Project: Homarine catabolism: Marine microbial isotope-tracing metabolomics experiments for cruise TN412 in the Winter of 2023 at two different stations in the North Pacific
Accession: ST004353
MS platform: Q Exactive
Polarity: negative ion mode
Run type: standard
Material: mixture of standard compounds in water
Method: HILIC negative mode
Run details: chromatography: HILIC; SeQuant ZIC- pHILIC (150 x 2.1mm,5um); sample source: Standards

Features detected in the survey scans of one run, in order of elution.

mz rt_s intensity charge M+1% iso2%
135.055 1375 1.6e5 - - -
146.071 1375 1.4e5 - - -
214.080 1375 9.8e4 - - -
196.062 1375 5.9e4 - - -
176.082 1375 5.7e4 - - -
143.045 1375 4.8e4 - - -
118.040 1376 4.0e5 1 8 -
124.050 1376 3.6e5 - - -
117.020 1376 9.1e4 - - -
162.078 1376 6.2e4 - - -
251.921 1376 4.3e4 - - -
108.032 1376 4.0e4 - - -
244.084 1376 3.7e4 - - -
255.100 1377 3.5e4 - - -
64.018 1378 4.7e4 - - -
145.040 1378 4.5e4 - - -
206.068 1378 4.4e4 - - -
107.060 1378 4.1e4 - - -
131.043 1378 4.0e4 - - -
122.043 1378 3.7e4 - - -
133.984 1380 1.9e5 - - -
118.004 1380 4.6e4 - - -
148.062 1380 4.1e4 - - -
139.061 1380 3.8e4 - - -
246.100 1380 3.7e4 - - -
98.966 1381 5.3e4 - - -
229.073 1381 3.6e4 - - -
261.913 1381 3.6e4 - - -
174.940 1384 7.8e4 - - -
94.040 1385 7.7e4 - - -
117.091 1385 4.7e4 - - -
135.982 1385 4.6e4 - - -
106.016 1385 3.8e4 - - -
80.000 1387 4.6e4 - - -
110.035 1388 4.5e5 - - -
124.050 1388 3.7e5 - - -
61.017 1388 2.3e5 - - -
178.073 1388 4.5e4 - - -
226.073 1388 4.4e4 - - -
207.052 1388 3.6e4 - - -
214.081 1388 1.2e5 - - -
100.003 1388 1.1e5 - - -
93.019 1388 5.0e4 - - -
68.024 1388 4.1e4 - - -
148.062 1388 3.7e4 - - -
208.949 1389 8.0e4 - - -
61.027 1390 8.1e4 - - -
122.054 1390 4.4e4 - - -
179.941 1390 4.3e4 - - -
207.953 1392 7.2e4 - - -
222.930 1393 6.1e4 - - -
164.939 1394 5.9e4 - - -
138.913 1394 5.4e4 - - -
93.019 1394 4.0e4 - - -
272.924 1394 3.7e4 - - -
171.138 1394 3.6e4 - - -
124.050 1395 3.2e5 - - -
96.019 1395 6.7e4 - - -
61.017 1396 3.4e5 - - -
206.952 1396 2.1e5 - - -
142.061 1396 3.8e4 - - -
165.066 1396 3.8e4 - - -
190.974 1397 2.3e5 - - -
264.412 1398 4.2e4 - - -
134.960 1398 3.8e4 - - -
100.003 1399 9.4e4 - - -
61.005 1399 4.9e4 - - -
61.036 1399 4.6e4 - - -
75.993 1400 4.3e5 - - -
134.981 1400 2.2e5 - - -
99.019 1401 3.9e5 - - -
97.003 1403 1.5e5 - - -
100.003 1403 1.2e5 - - -
124.003 1403 4.8e4 - - -
204.052 1403 4.1e4 - - -
223.083 1403 3.7e4 - - -
271.900 1403 4.1e4 - - -
183.067 1403 4.0e4 - - -
64.005 1405 4.3e4 - - -
93.019 1407 5.0e4 - - -
135.982 1407 3.8e4 - - -
109.015 1408 3.8e4 - - -
74.023 1409 4.3e5 - - -
137.035 1409 4.1e5 - - -
89.013 1409 2.0e5 - - -
157.011 1409 4.0e4 - - -
200.094 1409 3.9e4 - - -
100.998 1410 4.5e4 - - -
116.927 1411 3.6e5 - - -
98.966 1411 4.4e4 - - -
215.057 1411 4.3e4 - - -
155.035 1411 4.0e4 - - -
99.925 1413 4.0e4 - - -
96.959 1414 8.6e4 - - -
61.115 1415 1.6e5 - - -
61.017 1415 4.4e5 - - -
61.003 1415 1.7e5 - - -
248.966 1419 4.8e4 - - -
112.027 1419 4.3e4 - - -
137.071 1419 3.6e4 - - -
131.035 1420 4.4e5 - - -
139.050 1420 3.0e5 - - -
102.988 1420 6.0e4 - - -
148.014 1420 5.0e4 - - -
226.073 1420 4.5e4 - - -
144.029 1420 4.2e4 - - -
70.029 1420 4.1e4 - - -
120.019 1421 3.1e5 - - -
89.013 1421 3.0e5 1 14 -
116.034 1421 8.6e4 - - -
109.023 1421 6.0e4 - - -
164.057 1421 5.8e4 - - -
246.100 1421 5.5e4 - - -
107.037 1421 5.5e4 - - -
178.073 1421 5.2e4 - - -
176.065 1421 4.6e4 - - -
133.015 1421 3.8e4 - - -
153.049 1421 3.7e4 - - -
207.953 1423 5.5e4 - - -
61.002 1424 1.4e5 - - -
183.067 1424 5.0e4 - - -
121.014 1424 4.3e4 - - -
148.062 1424 4.2e4 - - -
235.083 1424 3.7e4 - - -
63.999 1425 5.5e4 - - -
192.052 1425 4.8e4 - - -
229.084 1425 4.1e4 - - -
77.990 1426 4.4e4 - - -
156.056 1426 4.3e4 - - -
98.035 1427 2.7e5 - - -
101.034 1427 1.7e5 - - -
197.067 1427 4.8e4 - - -
131.045 1427 3.9e4 - - -
61.004 1428 5.5e4 - - -
64.005 1428 5.4e4 - - -
204.052 1428 4.3e4 - - -
178.025 1428 3.6e4 - - -
214.082 1429 1.2e5 - - -
145.040 1429 5.2e4 - - -
125.054 1429 4.4e4 - - -
174.030 1430 4.8e4 - - -
179.045 1430 4.4e4 - - -
114.038 1432 4.5e4 - - -
248.079 1432 4.2e4 - - -
197.067 1434 3.8e4 - - -
94.979 1435 4.4e5 - - -
106.016 1435 7.8e4 - - -
107.037 1435 6.1e4 - - -
102.987 1435 5.2e4 - - -
102.027 1436 4.2e4 - - -
61.036 1437 7.5e4 - - -
148.014 1437 6.4e4 - - -
132.029 1437 4.5e4 - - -
82.040 1438 4.6e5 - - -
85.039 1438 2.4e5 - - -
104.024 1438 2.1e5 - - -
151.025 1438 6.2e4 - - -
68.024 1438 5.8e4 - - -
93.019 1438 5.5e4 - - -
122.071 1438 5.3e4 - - -
85.998 1438 4.9e4 - - -
165.066 1438 4.6e4 - - -
137.071 1438 4.3e4 - - -
192.052 1438 4.1e4 - - -
150.049 1438 4.0e4 - - -
90.018 1439 5.6e4 - - -
198.051 1439 4.1e4 - - -
131.024 1439 3.9e4 - - -
118.029 1439 3.6e4 - - -
111.038 1440 3.6e4 - - -
72.992 1441 4.4e5 - - -
210.059 1442 1.8e5 - - -
139.061 1442 6.2e4 - - -
193.036 1442 4.5e4 - - -
63.961 1443 6.7e4 - - -
129.055 1443 5.8e4 - - -
215.009 1443 5.4e4 - - -
84.021 1443 4.8e4 - - -
163.070 1443 3.7e4 - - -
61.017 1444 4.6e5 - - -
131.035 1444 3.7e5 - - -
112.003 1444 2.0e5 - - -
117.020 1444 1.2e5 - - -
118.004 1444 8.6e4 - - -
103.039 1444 7.9e4 - - -
106.016 1444 7.7e4 - - -
103.029 1444 7.5e4 - - -
176.082 1444 6.5e4 - - -
196.062 1444 6.4e4 - - -
219.052 1444 6.4e4 - - -
215.057 1444 6.1e4 - - -
178.025 1444 6.0e4 - - -
131.045 1444 5.9e4 - - -
207.953 1444 5.4e4 - - -
101.982 1444 5.3e4 - - -
169.051 1444 5.0e4 - - -
107.060 1444 4.7e4 - - -
66.017 1445 8.5e4 - - -
162.078 1445 6.2e4 - - -
113.023 1445 4.7e4 - - -
